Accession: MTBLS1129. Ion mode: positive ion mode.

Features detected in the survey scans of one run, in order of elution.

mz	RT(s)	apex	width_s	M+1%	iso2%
182.961	462	5.1e3	77	-	-
325.210	462	4.9e3	2	-	-
281.247	462	4.5e3	2	-	-
876.576	462	2.3e3	9	-	-
720.579	462	1.8e3	19	-	-
707.539	462	1.7e3	18	-	-
393.205	462	1.6e3	3	-	-
836.611	462	4.5e3	8	-	-
414.276	462	2.2e3	7	-	-
578.522	462	1.8e3	61	-	-
383.277	463	4.0e3	44	-	-
225.908	463	2.8e3	7	-	-
364.261	463	1.6e3	6	-	-
577.519	463	4.3e3	75	-	-
280.098	463	3.7e3	4	-	-
629.547	463	2.1e3	79	30	-
242.282	463	1.5e3	9	-	-
400.768	464	2.5e3	13	-	-
546.487	464	5.5e3	6	37	-
716.550	464	3.0e3	3	-	-
429.298	464	2.3e3	2	-	-
909.539	464	2.2e3	7	-	-
399.258	464	2.0e3	13	-	-
536.504	464	1.6e3	11	-	-
308.293	464	1.5e3	2	-	-
719.578	464	2.5e3	20	-	-
337.270	464	2.1e3	19	-	-
722.509	465	2.6e3	21	-	-
604.434	465	1.9e3	3	-	-
603.534	465	6.5e3	75	-	-
473.366	465	2.0e3	13	-	-
672.526	466	4.4e3	3	34	-
421.232	466	2.0e3	26	-	-
283.175	466	1.7e3	5	-	-
365.133	466	1.6e3	7	-	-
413.268	466	8.4e3	45	-	-
560.418	466	2.8e3	4	-	-
371.770	466	1.8e3	2	-	-
216.086	466	1.5e3	3	-	-
773.617	466	1.6e3	24	-	-
152.118	466	1.5e3	7	-	-
271.151	467	2.1e3	6	-	-
673.390	467	1.5e3	4	-	-
628.500	467	5.7e3	3	-	-
506.362	467	1.6e3	21	-	-
258.130	467	2.7e3	14	-	-
371.762	467	1.9e3	5	-	-
460.270	468	2.9e3	29	-	-
429.337	468	2.0e3	15	-	-
372.267	468	1.7e3	4	-	-
427.304	468	5.6e3	95	-	-
175.097	468	1.7e3	49	-	-
862.508	468	1.6e3	26	-	-
516.384	468	4.3e3	7	-	-
445.335	468	3.9e3	40	-	-
274.273	468	2.1e3	60	-	-
866.522	468	1.7e3	12	-	-
584.473	468	7.8e3	3	28	-
229.139	468	5.4e3	4	-	-
559.131	468	3.5e3	2	47	-
606.555	468	2.7e3	81	-	-
719.566	468	2.3e3	3	-	-
256.263	468	1.6e3	13	-	-
589.429	469	2.1e3	3	-	-
331.262	469	4.6e3	2	-	-
375.226	469	3.1e3	3	-	-
560.411	469	2.8e3	11	-	-
91.008	469	2.6e3	79	-	-
909.536	469	2.1e3	5	-	-
387.181	469	1.9e3	3	-	-
225.908	469	1.6e3	2	-	-
540.447	470	9.8e3	3	32	-
546.402	470	1.7e3	2	-	-
339.287	470	5.9e3	5	25	-
337.105	470	3.4e3	36	21	-
545.402	470	2.9e3	3	-	-
379.280	470	2.6e3	3	-	-
357.299	470	2.5e3	3	-	-
265.253	470	2.2e3	3	-	-
165.989	470	9.5e3	92	-	-
578.416	470	2.7e3	59	-	-
770.588	470	2.5e3	1	-	-
414.269	470	2.2e3	14	-	-
138.978	470	1.9e3	30	-	-
174.098	470	1.5e3	10	-	-
700.488	471	4.8e3	33	-	-
218.151	471	2.7e3	20	-	-
679.509	471	2.4e3	38	-	-
117.958	471	1.9e3	26	-	-
496.419	471	8.6e3	3	24	-
723.497	471	5.6e3	22	-	-
501.375	471	5.6e3	3	39	-
728.522	471	3.8e3	15	-	-
735.587	471	3.2e3	21	-	-
895.569	471	2.7e3	32	-	-
239.149	471	1.8e3	8	-	-
353.147	471	1.6e3	17	-	-
351.225	471	4.8e3	3	20	-
796.584	471	4.4e3	12	-	-
894.561	471	2.6e3	18	-	-
289.250	471	2.5e3	3	-	-
792.567	471	2.0e3	9	-	-
795.514	471	1.9e3	3	-	-
345.209	472	4.2e3	3	-	-
471.332	472	3.8e3	59	-	-
167.986	472	3.5e3	77	-	-
282.277	472	2.9e3	7	-	-
770.580	472	2.9e3	2	-	-
171.148	472	1.6e3	11	-	-
92.005	472	1.6e3	27	-	-
877.579	472	1.6e3	7	-	-
678.505	472	6.3e3	37	-	-
452.396	472	5.3e3	3	-	-
100.510	472	5.3e3	26	-	-
706.535	472	4.6e3	25	33	-
883.504	472	3.2e3	17	-	-
764.542	472	1.9e3	6	-	-
124.961	472	1.7e3	11	-	-
538.479	472	1.7e3	2	-	-
751.538	472	1.6e3	38	-	-
415.211	472	1.6e3	20	-	-
235.043	472	1.5e3	3	-	-
435.368	472	4.3e3	3	-	-
774.611	472	4.2e3	24	-	-
69.993	472	3.1e3	26	-	-
258.130	472	2.6e3	2	-	-
856.576	472	1.6e3	4	-	-
559.130	473	6.6e3	3	47	32
744.566	473	5.9e3	7	-	-
445.338	473	3.9e3	10	-	-
560.418	473	2.9e3	1	-	-
436.395	473	2.7e3	4	-	-
371.100	473	2.5e3	3	-	-
355.068	473	2.0e3	3	-	-
866.532	473	1.9e3	8	-	-
408.367	473	1.7e3	3	-	-
391.340	473	7.2e3	3	27	-
813.616	473	2.9e3	27	-	-
438.501	473	1.9e3	3	-	-
539.345	473	1.5e3	11	-	-
791.556	473	1.8e3	7	-	-
884.505	473	1.5e3	3	-	-
100.956	473	6.5e3	92	-	-
824.553	473	5.5e3	37	-	-
369.296	473	4.8e3	3	-	-
800.546	473	1.8e3	29	-	-
795.601	473	1.8e3	3	-	-
143.959	474	9.4e3	30	-	-
796.591	474	4.3e3	4	-	-
909.537	474	2.1e3	15	-	-
92.503	474	2.1e3	26	-	-
865.524	474	2.6e3	7	-	-
236.070	475	3.9e3	19	-	-
825.480	475	2.8e3	37	-	-
869.550	475	2.2e3	34	49	-
421.238	475	1.8e3	2	-	-
890.530	475	1.5e3	29	-	-
741.533	475	8.4e3	33	76	23
666.478	475	5.8e3	42	-	-
744.558	475	5.6e3	3	-	-
166.106	475	4.5e3	24	-	-
706.589	475	4.2e3	2	-	-
797.518	475	2.0e3	13	-	-
229.142	475	6.2e3	6	-	-
400.763	475	2.1e3	4	51	-
490.363	475	1.7e3	27	-	-
793.548	476	2.2e3	14	-	-
799.543	476	7.2e3	35	-	-
473.372	476	2.0e3	4	-	-
365.132	476	1.6e3	3	-	-
271.272	476	1.6e3	4	-	-
142.987	477	6.0e3	32	-	-
796.519	477	4.7e3	4	-	-
258.133	477	2.5e3	2	-	-
559.383	477	2.3e3	79	-	-
245.099	477	2.0e3	57	-	-
217.104	477	7.0e3	19	-	-
472.363	477	6.5e3	27	34	-
280.098	477	3.5e3	2	-	-
837.624	477	1.8e3	2	-	-
516.389	477	4.6e3	23	-	-
706.533	477	4.3e3	3	-	-
145.954	477	4.1e3	29	-	-
774.611	477	3.7e3	3	-	-
826.564	477	2.4e3	32	-	-
701.494	477	2.1e3	19	-	-
204.122	477	1.9e3	89	-	-
270.279	477	1.6e3	2	-	-
186.981	478	7.2e3	30	-	-
139.097	478	1.7e3	8	-	-
648.465	478	1.6e3	29	-	-
744.557	478	5.6e3	2	-	-
560.414	478	3.3e3	7	-	-
384.308	478	2.9e3	23	-	-
622.444	478	2.4e3	116	-	-
604.436	478	2.3e3	12	-	-
863.509	478	1.9e3	41	-	-
242.285	478	1.6e3	3	-	-
428.335	478	7.5e3	24	-	-
883.500	478	3.6e3	23	-	-
